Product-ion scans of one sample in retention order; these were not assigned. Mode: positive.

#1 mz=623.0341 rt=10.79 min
peakList = [(109.1046,23),(140.0172,24),(216.9274,21),(233.0967,21),(242.9187,19),(269.9595,21),(291.9573,18),(331.9446,22),(373.9749,20),(393.9666,59),(413.9815,18),(415.9805,21),(455.9897,18),(457.9663,17),(476.0036,37),(477.9766,52),(540.0073,100),(541.0092,39),(555.2838,25),(558.0168,41),(621.3369,19),(621.3715,18)]

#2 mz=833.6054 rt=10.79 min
peakList = [(168.0606,38),(172.9802,54),(221.0894,57),(222.0842,55),(223.0723,47),(226.0490,39),(239.1023,89),(261.0514,41),(267.0731,69),(268.9983,38),(283.0692,43),(285.0987,50),(355.0668,56),(357.0724,80),(359.0240,100),(449.3508,44),(523.4763,53),(569.0052,49),(661.4746,55),(662.4961,42),(663.4044,41),(830.4915,38)]

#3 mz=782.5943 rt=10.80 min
peakList = [(115.0982,16),(145.1121,20),(163.9997,16),(184.0775,100),(187.0313,17),(195.0006,16),(207.9950,17),(224.2038,15),(227.1579,14),(416.3078,22),(427.1606,15),(477.1882,14),(615.5005,19),(628.5085,18),(693.5151,19),(695.5198,93),(696.5164,71),(697.5250,24),(700.0518,14),(708.5382,19),(780.2017,16),(782.5928,80)]

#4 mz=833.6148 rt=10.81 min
peakList = [(117.0711,15),(167.0534,21),(221.0824,21),(237.1102,18),(265.0681,18),(267.0834,88),(281.0464,22),(282.0495,27),(285.1136,27),(299.0631,25),(355.0873,20),(356.0613,18),(359.0381,20),(369.1267,18),(397.2145,18),(418.9991,16),(491.0692,19),(661.4412,18),(721.4894,16),(831.5897,28),(831.6646,19),(833.6074,100)]

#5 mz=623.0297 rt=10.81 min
peakList = [(109.0993,17),(186.9628,23),(248.9971,17),(269.9383,14),(274.9160,17),(287.9457,14),(333.9436,15),(347.9564,15),(351.9632,14),(393.9788,14),(413.9720,31),(455.9942,32),(456.9859,17),(475.9986,55),(477.9656,14),(507.3411,14),(539.9879,100),(541.0231,25),(558.0059,32),(619.5176,14),(620.3404,15),(621.3862,16)]

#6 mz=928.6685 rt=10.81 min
peakList = [(135.1148,36),(176.1458,29),(203.0229,32),(247.1044,33),(270.1401,26),(283.2680,34),(291.1467,30),(367.1077,30),(486.3470,36),(578.4784,33),(615.4929,36),(631.4824,31),(758.5966,38),(761.7549,26),(762.4928,32),(763.9967,24),(806.5899,34),(887.6490,32),(916.7249,26),(925.7208,59),(926.6635,34),(926.7098,100)]

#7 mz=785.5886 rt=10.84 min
peakList = [(151.1645,29),(171.0951,32),(176.9930,32),(203.0256,30),(239.2356,28),(274.1717,36),(299.2556,31),(327.2585,31),(369.3288,37),(459.1854,30),(484.3812,34),(527.4091,32),(529.3607,29),(598.5146,32),(599.5140,32),(695.5110,88),(696.5153,28),(697.5299,29),(739.4714,41),(740.4390,43),(783.2039,52),(783.6161,100)]

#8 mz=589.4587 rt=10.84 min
peakList = [(203.0270,7),(261.0615,6),(303.1292,5),(348.3254,6),(459.0650,9),(461.9618,5),(546.9559,8),(550.0153,12),(583.2018,4),(585.3188,6),(586.4368,9),(587.3499,11),(587.5485,15),(589.4547,100)]

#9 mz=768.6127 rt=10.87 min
peakList = [(109.0490,17),(161.1083,16),(170.0615,16),(191.9904,18),(205.1343,17),(236.1521,48),(372.2425,21),(456.3725,21),(474.3742,100),(475.3297,20),(475.4220,17),(515.3517,20),(680.5040,18),(698.5081,16),(732.5676,21),(734.5609,24),(734.6420,33),(750.6028,33),(750.6484,16),(751.6243,19),(766.5687,22),(766.6343,16)]

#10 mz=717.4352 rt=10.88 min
peakList = [(124.9413,74),(159.1059,80),(167.9921,74),(313.2569,73),(352.2040,98),(382.9967,67),(427.1087,67),(437.1827,60),(461.1685,78),(462.2047,89),(485.3271,69),(512.4249,58),(516.5888,100),(565.4404,54),(598.5192,83),(621.5279,59),(623.5472,84),(674.6596,77),(714.5297,57),(714.5881,77),(715.3898,86),(715.5364,100)]

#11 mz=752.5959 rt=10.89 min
peakList = [(184.0768,27),(185.0711,10),(227.1254,10),(237.1578,15),(347.2671,11),(358.3012,12),(370.3186,10),(456.3593,16),(457.3594,15),(474.3754,37),(474.4379,14),(475.3732,20),(496.3501,26),(668.4689,10),(669.4688,24),(669.4953,25),(734.5748,100),(735.5969,39),(736.6029,29),(748.6212,11),(749.4167,10),(750.5878,21)]

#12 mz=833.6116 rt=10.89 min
peakList = [(119.0939,82),(135.0818,77),(185.1437,54),(221.0688,88),(249.0644,58),(249.0766,65),(262.2377,75),(267.0750,100),(268.1269,66),(272.7257,55),(285.0518,65),(285.1055,98),(319.1918,69),(462.0972,57),(531.3599,57),(659.4243,81),(661.4705,71),(694.5000,60),(744.5764,61),(767.5996,56),(768.5986,96),(817.0485,72)]

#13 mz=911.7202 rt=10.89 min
peakList = [(107.0827,21),(194.1323,17),(214.9686,13),(217.0311,12),(225.0572,21),(226.9326,13),(240.0970,22),(333.2030,21),(333.2226,15),(335.2227,12),(356.0630,12),(360.0171,13),(369.1245,13),(394.2107,17),(653.4241,20),(653.4678,18),(654.4661,29),(669.4871,12),(826.9720,13),(909.5802,27),(909.7009,65),(911.7198,100)]

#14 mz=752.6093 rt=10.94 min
peakList = [(262.1117,8),(351.2258,7),(413.0868,8),(474.3741,50),(475.3866,22),(478.3547,15),(496.3703,12),(497.3680,8),(498.3459,8),(600.4531,7),(667.4732,10),(669.2130,7),(669.5142,9),(734.5969,100),(735.6011,41),(736.5922,15),(737.6068,8),(748.5582,7),(749.5735,8),(750.5853,30),(750.6611,10),(752.6168,12)]

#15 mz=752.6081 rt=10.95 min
peakList = [(113.0584,26),(144.0979,49),(151.1727,18),(236.1511,49),(266.2533,19),(343.2363,18),(456.3688,31),(474.3814,93),(475.3778,44),(476.3732,24),(496.3260,22),(513.3766,21),(668.0381,27),(669.5313,38),(684.4782,26),(734.5148,47),(734.5942,100),(735.6219,91),(736.5861,48),(750.4827,33),(750.5366,23),(750.6413,55)]

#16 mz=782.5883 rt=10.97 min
peakList = [(156.0750,15),(174.0697,21),(184.0721,100),(195.0054,12),(198.9718,15),(211.0923,20),(263.2328,16),(337.2724,14),(415.2788,30),(493.2829,16),(505.3564,20),(530.3656,30),(551.3250,12),(641.0552,12),(695.5350,58),(695.6531,12),(696.5156,29),(697.5389,31),(708.5443,20),(708.5909,12),(739.4088,19),(740.6896,13)]

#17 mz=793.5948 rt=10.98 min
peakList = [(195.0916,47),(198.9804,25),(200.1424,24),(204.9945,27),(211.0990,33),(249.0976,27),(275.0872,27),(278.2113,28),(447.2560,26),(465.2407,26),(467.0809,25),(491.3910,43),(492.3729,44),(513.2380,23),(513.3609,100),(514.3420,24),(514.3810,38),(621.5108,34),(703.5167,27),(766.8067,28),(791.5306,41),(792.0243,24)]

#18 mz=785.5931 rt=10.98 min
peakList = [(150.1401,13),(184.0703,27),(195.0105,31),(235.1266,12),(357.3840,13),(457.2800,12),(505.3851,16),(506.3429,28),(529.3682,17),(531.3590,15),(597.5084,17),(598.4172,13),(695.5406,43),(696.5463,28),(708.5225,12),(739.4551,15),(742.4713,14),(782.5875,24),(782.6179,27),(782.6899,15),(783.6240,18),(785.5984,100)]

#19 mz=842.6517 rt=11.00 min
peakList = [(111.1204,13),(137.0099,7),(179.0398,8),(283.0358,7),(401.2466,8),(452.3434,7),(479.3094,9),(488.4229,9),(492.3338,9),(506.2882,7),(554.2961,6),(589.4791,7),(601.5235,7),(672.5239,9),(697.5186,7),(709.5176,7),(730.5176,11),(731.5494,10),(776.5460,6),(839.6486,6),(840.6356,13),(842.6489,100)]

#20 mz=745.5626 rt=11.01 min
peakList = [(195.0135,4),(233.0236,4),(261.0013,3),(324.7929,3),(325.2120,5),(361.4405,4),(409.1902,7),(470.3633,3),(521.2001,3),(521.3109,5),(522.3120,5),(530.4789,5),(589.3893,4),(590.4007,4),(633.4383,31),(634.4269,5),(634.4698,11),(635.4567,3),(711.6848,5),(743.6745,4),(744.0486,4),(745.5652,100)]

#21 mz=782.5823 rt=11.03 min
peakList = [(184.0484,28),(184.0800,62),(190.0216,17),(195.0023,26),(227.0561,13),(345.2944,16),(415.2913,26),(481.4034,16),(503.3333,13),(529.3663,21),(540.3522,13),(651.1529,18),(693.5402,13),(695.4578,16),(695.5277,100),(695.6449,16),(696.5400,50),(697.5308,16),(697.6381,13),(708.5698,24),(709.5661,15),(780.6061,18)]

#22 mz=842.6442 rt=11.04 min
peakList = [(277.1328,35),(293.2143,47),(337.1452,39),(433.3410,38),(441.2519,32),(477.3003,37),(504.2270,30),(601.3890,27),(618.4225,32),(698.4370,32),(699.4961,32),(728.5353,28),(729.4872,27),(730.5442,50),(731.4775,32),(757.5558,40),(785.5797,36),(799.5433,29),(822.2024,35),(839.6415,39),(840.6320,100),(840.6902,56)]

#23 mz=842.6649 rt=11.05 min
peakList = [(179.0988,21),(240.2536,19),(301.2740,20),(325.2038,23),(333.1151,21),(353.1852,18),(498.2071,18),(503.3853,26),(567.4471,18),(599.4373,19),(687.5185,20),(705.2205,23),(730.5256,100),(731.5522,25),(734.4645,24),(751.6047,23),(765.6155,18),(801.9645,23),(839.4930,23),(839.6816,44),(840.4863,24),(840.6641,58)]

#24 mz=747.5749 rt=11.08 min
peakList = [(195.0142,11),(195.0423,13),(233.1948,13),(243.0942,13),(265.0990,17),(423.3641,11),(469.3761,15),(484.3356,16),(521.3245,12),(523.2954,18),(523.3381,54),(612.3132,11),(633.4527,29),(634.4390,14),(635.4756,67),(636.4206,19),(636.4585,14),(636.4918,18),(705.5106,12),(710.9483,11),(744.6588,12),(745.5696,100)]

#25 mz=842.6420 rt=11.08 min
peakList = [(180.1156,5),(211.9570,5),(267.1031,7),(281.1129,4),(376.1559,7),(388.2591,5),(457.2655,4),(532.3442,5),(558.4211,5),(625.4465,4),(728.4926,5),(730.5198,10),(730.5582,6),(731.5262,7),(755.6006,5),(774.6178,6),(783.5914,4),(839.6660,10),(840.5662,11),(840.6271,15),(840.7618,5),(842.6428,100)]

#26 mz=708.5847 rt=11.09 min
peakList = [(141.1208,23),(162.1152,24),(236.1483,100),(307.1017,26),(446.3271,68),(446.3814,27),(452.3834,26),(454.3050,27),(471.3432,25),(472.4138,23),(474.3347,42),(474.3893,76),(475.3724,43),(608.3779,23),(687.1879,24),(695.4386,27),(706.1118,23),(706.1682,34),(706.4774,49),(706.5516,53),(706.8015,54),(706.8726,27)]

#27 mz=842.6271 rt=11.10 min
peakList = [(144.1103,28),(152.0440,17),(217.0820,19),(223.1666,23),(388.2673,19),(410.1378,18),(417.3172,18),(417.3458,22),(461.1292,24),(502.3458,17),(515.3156,18),(529.3571,23),(585.4145,21),(671.5209,19),(682.5381,21),(730.5181,39),(732.5389,28),(743.5977,21),(766.6266,23),(839.5647,19),(839.6494,37),(840.6424,100)]

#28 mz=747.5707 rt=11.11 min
peakList = [(133.9799,2),(184.0742,1),(187.0392,1),(247.0499,1),(361.0054,1),(474.2969,1),(474.4093,2),(497.9262,2),(505.2510,1),(521.3080,2),(522.3223,1),(523.3357,3),(527.1846,2),(603.5411,2),(633.4359,2),(635.4529,16),(635.5342,2),(636.4498,4),(636.5027,2),(734.6185,2),(745.5620,9),(747.5794,100)]

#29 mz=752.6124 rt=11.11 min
peakList = [(162.1143,14),(236.1505,17),(324.2025,13),(462.0078,10),(474.3459,27),(474.3773,33),(475.3867,13),(476.3887,11),(496.3587,22),(636.4582,12),(669.5234,12),(734.4743,9),(734.5151,16),(734.5886,100),(735.5903,38),(736.5964,24),(748.5083,17),(749.2704,11),(749.5028,10),(749.5765,49),(749.6282,24),(750.6000,39)]

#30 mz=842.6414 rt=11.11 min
peakList = [(149.0541,12),(241.2100,14),(242.9953,10),(262.1479,11),(317.2035,18),(363.1543,14),(377.1907,10),(383.1801,10),(437.2078,16),(486.4123,11),(493.2441,13),(623.5425,12),(710.3165,11),(723.6103,14),(728.4935,12),(730.5231,17),(730.6198,14),(821.8976,12),(826.2333,11),(834.9093,11),(840.6408,56),(842.6448,100)]

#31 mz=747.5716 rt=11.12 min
peakList = [(391.1844,20),(474.3755,50),(475.3578,23),(492.1528,17),(498.3173,19),(506.3181,21),(521.3180,20),(523.3228,17),(550.4520,18),(633.4250,51),(635.4459,60),(635.4727,58),(636.2848,28),(636.4260,23),(636.4869,17),(638.4592,27),(645.0225,19),(679.4838,18),(734.5727,22),(745.4438,21),(745.5309,100),(745.8598,25)]

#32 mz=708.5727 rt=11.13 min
peakList = [(134.9844,9),(144.1069,21),(162.1079,9),(236.1490,20),(286.2277,8),(354.2965,8),(446.3458,12),(447.3445,17),(454.3488,8),(456.3709,24),(472.3616,19),(474.2722,8),(474.3750,34),(475.3875,21),(498.3790,10),(704.6998,8),(705.4875,25),(705.8370,27),(706.1557,12),(706.4973,31),(706.8166,16),(708.5815,100)]

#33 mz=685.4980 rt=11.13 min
peakList = [(142.0374,9),(144.1019,10),(188.1583,9),(191.1398,8),(204.9853,12),(226.9469,9),(309.2893,8),(311.1286,6),(335.0641,9),(446.3374,10),(511.1234,8),(535.2581,8),(547.2301,9),(564.5076,6),(571.5222,7),(617.5188,100),(618.5098,26),(619.5133,19),(682.5655,14),(683.1362,11),(683.4438,9),(683.5878,14)]

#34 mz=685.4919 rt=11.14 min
peakList = [(137.0748,8),(302.2192,7),(365.2272,6),(375.2440,7),(434.9824,6),(447.3695,6),(465.2736,5),(471.3029,4),(519.3629,5),(544.9249,5),(562.4846,5),(563.4752,10),(593.3013,5),(616.5007,4),(617.5079,100),(617.5845,5),(618.5071,48),(619.4888,7),(619.5269,10),(619.5557,11),(668.6025,5),(683.3785,5)]

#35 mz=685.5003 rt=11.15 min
peakList = [(115.9648,7),(301.2311,5),(304.2426,4),(327.2035,3),(367.2408,3),(402.1442,3),(446.3523,5),(447.7484,3),(469.2266,5),(581.9591,4),(592.2637,3),(617.3853,11),(617.4150,17),(617.4990,100),(618.3651,4),(618.4960,43),(619.4943,10),(619.5438,5),(646.9147,4),(648.3758,3),(683.5677,5),(683.9108,4)]

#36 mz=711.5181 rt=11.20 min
peakList = [(97.0867,5),(134.9794,8),(170.0120,5),(199.0063,5),(236.1543,7),(327.2186,4),(446.3454,11),(447.3510,6),(448.3326,5),(456.3702,10),(457.3481,6),(461.1940,5),(474.3112,8),(474.3722,20),(475.3827,9),(481.3551,5),(498.3623,9),(643.5126,100),(644.5087,40),(645.5147,15),(708.5647,18),(709.5651,21)]

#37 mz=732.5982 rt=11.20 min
peakList = [(162.1262,15),(236.1522,85),(239.2455,14),(454.3529,34),(455.3425,34),(456.3615,26),(470.3395,23),(472.3662,62),(473.3707,16),(474.3772,100),(480.3741,39),(498.3641,75),(499.3648,40),(592.4152,14),(643.4705,18),(644.4798,25),(644.5474,15),(645.4992,17),(710.4611,17),(729.4770,15),(730.5284,26),(730.5701,20)]

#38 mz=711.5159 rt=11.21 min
peakList = [(144.1083,3),(236.1443,13),(299.1378,2),(328.2442,2),(329.2258,3),(446.3484,3),(456.3777,3),(470.3379,3),(472.3683,7),(474.3936,17),(475.3816,3),(475.4122,3),(643.4372,3),(643.5332,100),(643.6412,2),(644.4428,3),(644.5329,50),(645.5363,11),(647.2784,3),(708.5810,10),(708.7661,2),(709.5789,10)]

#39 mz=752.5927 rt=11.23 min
peakList = [(130.0000,12),(135.0119,12),(135.1231,12),(191.9919,10),(236.1537,38),(423.1578,14),(430.2779,12),(474.3797,30),(475.4157,11),(479.3390,17),(496.3567,18),(497.3548,13),(512.3934,13),(669.5194,11),(706.3957,13),(713.4691,13),(734.5961,100),(735.5991,46),(736.6047,23),(748.5530,16),(749.5930,10),(750.5799,26)]

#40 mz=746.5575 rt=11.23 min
peakList = [(109.1011,47),(129.9783,47),(186.9802,65),(191.1406,40),(221.1449,38),(252.2168,41),(361.2691,38),(392.1421,44),(474.3915,40),(521.2944,64),(523.3007,41),(549.4526,37),(559.4263,52),(617.5029,35),(620.9536,52),(633.4308,100),(635.4186,41),(637.4103,36),(690.3898,62),(729.5020,35),(733.5562,41),(744.5164,56)]

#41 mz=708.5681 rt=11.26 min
peakList = [(114.0132,10),(236.1443,9),(327.2203,8),(403.2046,9),(446.3249,11),(452.2614,8),(455.3968,8),(474.2845,9),(474.3441,25),(475.3726,10),(475.4162,10),(498.3699,8),(523.3022,12),(574.5033,8),(643.3485,16),(643.4360,18),(643.5052,100),(644.5394,25),(667.5456,8),(705.7772,14),(706.0976,10),(706.9543,8)]

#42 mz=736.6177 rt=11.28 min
peakList = [(236.1508,22),(454.4206,5),(456.3192,5),(456.3680,8),(456.4008,8),(473.3634,7),(474.2642,5),(474.3828,61),(475.3361,11),(475.3909,16),(475.4380,5),(476.4104,6),(480.3844,13),(496.3621,6),(498.3907,28),(499.3775,9),(500.3504,5),(733.5740,6),(734.2862,6),(734.5975,27),(734.6844,7),(736.6215,100)]

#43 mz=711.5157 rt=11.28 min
peakList = [(121.0678,19),(158.9617,17),(236.1522,55),(245.1849,17),(446.3130,18),(446.3543,28),(447.3328,28),(463.6512,26),(472.3612,20),(474.3705,41),(475.3817,32),(643.4266,30),(643.4825,100),(643.5414,93),(644.5073,39),(644.5734,19),(702.6240,18),(708.5504,44),(708.5930,45),(709.5302,25),(709.5681,29),(709.6084,23)]

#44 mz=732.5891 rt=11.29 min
peakList = [(99.0845,11),(134.9828,14),(144.1022,11),(236.1528,28),(339.1786,7),(454.3509,14),(456.3648,7),(470.3520,27),(472.3553,29),(474.3771,100),(480.3651,17),(481.3653,9),(496.3601,12),(498.3861,38),(621.4748,8),(621.5262,7),(643.5067,12),(644.4933,12),(645.5113,16),(729.5999,13),(730.5621,12),(732.5788,34)]

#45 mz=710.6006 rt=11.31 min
peakList = [(135.1046,14),(144.0911,19),(144.1050,17),(162.1294,21),(236.1572,46),(434.3241,17),(446.2377,18),(446.3310,27),(454.3270,21),(456.2851,15),(456.3409,15),(470.3262,18),(472.3467,22),(474.3665,37),(474.3964,33),(499.3856,18),(552.2852,15),(643.5114,100),(644.5247,37),(707.4608,13),(707.5807,16),(708.5712,81)]

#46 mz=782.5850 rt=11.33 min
peakList = [(124.9990,19),(177.1082,16),(184.0742,100),(185.9924,14),(194.9948,21),(229.0873,15),(265.2459,14),(341.1736,17),(505.2290,17),(577.5568,16),(602.4176,18),(617.5429,14),(618.5477,16),(644.5262,19),(695.4925,62),(695.5558,50),(696.4825,20),(696.5627,46),(708.5301,16),(708.5964,14),(750.5827,17),(779.6824,14)]

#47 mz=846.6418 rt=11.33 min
peakList = [(121.0909,100),(205.1843,51),(351.2860,66),(448.2052,77),(533.3549,64),(563.4288,72),(579.5039,60),(604.4120,61),(604.4863,62),(618.5610,64),(672.4415,50),(717.5088,65),(734.4332,53),(734.5200,70),(735.7219,90),(736.5975,58),(742.6281,56),(784.5816,53),(784.6482,66),(814.6066,53),(823.3054,59),(844.7374,63)]

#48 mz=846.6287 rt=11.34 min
peakList = [(115.9613,40),(158.9756,49),(301.2094,36),(377.2975,54),(411.1815,49),(418.2741,42),(534.9702,41),(560.3946,36),(577.5580,35),(604.4951,45),(618.4919,48),(630.4276,35),(685.5344,67),(735.4998,38),(736.5580,56),(743.9280,62),(756.7623,47),(782.6519,63),(813.5867,43),(843.5524,100),(844.1252,70),(845.0496,45)]

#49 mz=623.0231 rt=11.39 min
peakList = [(185.9519,25),(228.9907,24),(291.0338,22),(292.9291,27),(333.8989,22),(351.9515,28),(393.9576,28),(415.9562,42),(455.9803,32),(475.9877,30),(476.1243,28),(477.9669,36),(478.0200,26),(478.9875,28),(539.9835,89),(540.0237,100),(541.0101,33),(541.0603,23),(558.0419,46),(619.3900,22),(620.3550,24),(623.0217,54)]

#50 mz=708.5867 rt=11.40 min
peakList = [(162.0933,6),(236.1088,10),(236.1466,15),(292.1428,6),(428.3309,6),(446.3457,16),(449.1755,5),(470.2643,7),(470.3456,11),(472.3716,21),(474.3881,32),(475.3818,9),(498.3770,7),(552.3652,6),(562.0183,6),(643.5248,100),(644.5310,26),(644.6125,9),(705.3906,6),(706.1168,10),(706.1617,7),(706.8080,8)]

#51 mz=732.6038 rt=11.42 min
peakList = [(134.9836,19),(184.0738,18),(226.9562,19),(236.1563,93),(237.1723,17),(265.1710,17),(367.2881,23),(456.3608,28),(456.4043,19),(470.3475,34),(472.3531,37),(472.4126,27),(474.3316,24),(474.4039,100),(476.4425,26),(480.3848,56),(498.3868,70),(621.5075,32),(637.5055,22),(645.4933,21),(730.5630,24),(732.5953,67)]

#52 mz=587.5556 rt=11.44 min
peakList = [(205.0828,100),(223.0749,81),(249.1756,69),(257.0573,72),(304.0271,68),(487.3307,84),(520.1672,38),(539.3662,47),(543.3314,44),(544.3046,38),(557.9564,49),(558.0001,39),(565.3492,54),(585.2667,61)]

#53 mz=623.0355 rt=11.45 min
peakList = [(127.9835,13),(175.0316,13),(227.9891,16),(250.9846,15),(287.9343,18),(289.9367,13),(291.9339,21),(351.9276,15),(371.9589,13),(414.0315,17),(455.9867,22),(475.9982,35),(477.9868,34),(539.9724,22),(540.0117,100),(541.9974,18),(557.9615,26),(558.0219,26),(559.0247,13),(621.2924,23),(621.4348,15),(623.0297,96)]

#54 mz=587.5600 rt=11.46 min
peakList = [(107.9687,96),(316.1835,92),(333.1298,100),(360.1378,49),(400.8731,81),(530.8907,72),(581.7932,35),(583.0487,46)]

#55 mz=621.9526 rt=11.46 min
peakList = [(119.9625,12),(127.9859,9),(249.8911,11),(287.9606,8),(289.9322,11),(290.9775,9),(331.9674,13),(349.8980,8),(353.9591,8),(365.9801,10),(371.9729,10),(386.0638,9),(413.8662,10),(413.9042,11),(475.9417,17),(539.8869,11),(539.9066,11),(540.0317,24),(541.0235,18),(557.9792,15),(619.3294,15),(621.9506,100)]

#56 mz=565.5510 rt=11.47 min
peakList = [(128.1006,7),(227.0278,10),(281.2725,10),(281.3002,18),(282.2841,70),(283.2867,9),(296.8255,11),(299.3143,15),(300.3235,10),(309.3297,13),(310.3189,100),(310.9554,5),(311.2803,9),(311.3300,35),(327.3705,9),(331.8409,10),(365.0789,5),(381.3161,7),(381.8967,6),(457.8949,8),(475.1706,5),(563.3577,10)]

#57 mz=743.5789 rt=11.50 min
peakList = [(95.0924,16),(97.0936,19),(125.1356,24),(194.9953,17),(195.1101,21),(239.0562,21),(242.1250,22),(365.2307,24),(461.3054,17),(475.3784,19),(487.2787,27),(487.4117,19),(488.3515,19),(489.3307,22),(549.5877,17),(550.4340,17),(587.5169,16),(673.7389,16),(676.5541,20),(723.4867,19),(741.4138,19),(743.5869,100)]

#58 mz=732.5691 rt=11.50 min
peakList = [(113.1024,15),(144.0953,16),(144.1118,15),(163.1610,14),(200.1350,12),(236.1448,41),(255.1425,14),(295.0731,13),(454.3705,23),(456.3434,20),(470.3296,23),(472.3496,35),(473.3661,13),(474.3753,100),(498.3674,76),(499.4014,13),(643.5087,21),(645.5076,18),(646.4473,18),(646.4848,18),(687.5299,17),(730.5807,16)]

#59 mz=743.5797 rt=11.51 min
peakList = [(189.1286,11),(195.0844,11),(236.1383,20),(284.9167,11),(292.9518,9),(398.3555,9),(462.1588,11),(487.3886,9),(487.7186,13),(488.4225,9),(489.2997,10),(489.3434,16),(489.3915,12),(490.3379,10),(571.5917,14),(587.4455,10),(600.4765,9),(678.6583,13),(741.4851,12),(741.5292,9),(741.5988,10),(743.5686,100)]

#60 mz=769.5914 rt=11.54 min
peakList = [(149.1319,16),(195.1056,26),(219.0567,15),(227.1280,14),(236.1563,57),(359.1487,18),(437.1815,16),(474.3699,45),(475.4114,18),(478.2518,14),(489.2888,14),(514.3685,17),(595.4689,15),(597.5673,15),(685.4655,16),(685.5089,13),(734.6022,14),(736.5876,17),(736.6700,14),(750.5797,30),(751.5481,22),(769.5849,100)]

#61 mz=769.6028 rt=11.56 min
peakList = [(111.0804,29),(113.0963,33),(124.1156,18),(195.1024,100),(209.0147,17),(237.1396,26),(424.2496,21),(439.2863,19),(456.3690,21),(474.3659,24),(474.4202,25),(489.3396,31),(496.3990,20),(513.3666,39),(515.3356,18),(526.3992,20),(577.4820,25),(685.5333,18),(750.6080,33),(752.6464,21),(766.7673,18),(767.6207,19)]

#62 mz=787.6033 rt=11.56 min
peakList = [(148.1180,10),(180.9700,15),(195.0028,18),(211.0961,31),(253.0479,10),(253.2324,10),(279.1591,11),(282.1339,15),(304.2726,12),(339.1944,11),(344.2687,10),(531.3646,46),(532.4322,10),(577.5248,30),(627.4990,9),(697.5222,12),(739.4772,10),(740.4566,13),(754.4773,12),(785.5694,28),(786.0635,10),(787.6090,100)]

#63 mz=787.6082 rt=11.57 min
peakList = [(195.0071,73),(211.1026,100),(337.2728,49),(462.2160,55),(505.0176,47),(511.3668,41),(527.2404,68),(531.3600,62),(577.5228,49),(599.5317,42),(600.4943,40),(615.4060,43),(687.3260,41),(696.5359,91),(699.5338,42),(722.6174,66),(739.4308,50),(740.4433,73),(740.5880,47),(773.2714,41),(784.1869,47),(784.5969,68)]

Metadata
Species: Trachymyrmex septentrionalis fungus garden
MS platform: maXis
Preparation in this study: Fungus garden extracted with DCM:MeOH 2:1; UPLC on Kinetex 1.7 um C18 column (50x2.1 mm) with maXis Q-TOF (Bruker) ESI MS/MS.
Extract: DCM:MeOH 2:1
Method: C18 UHPLC, maXis Q-TOF ESI
Material: fungus garden
Study: 20180213 NSF FGA metadata MassIVE
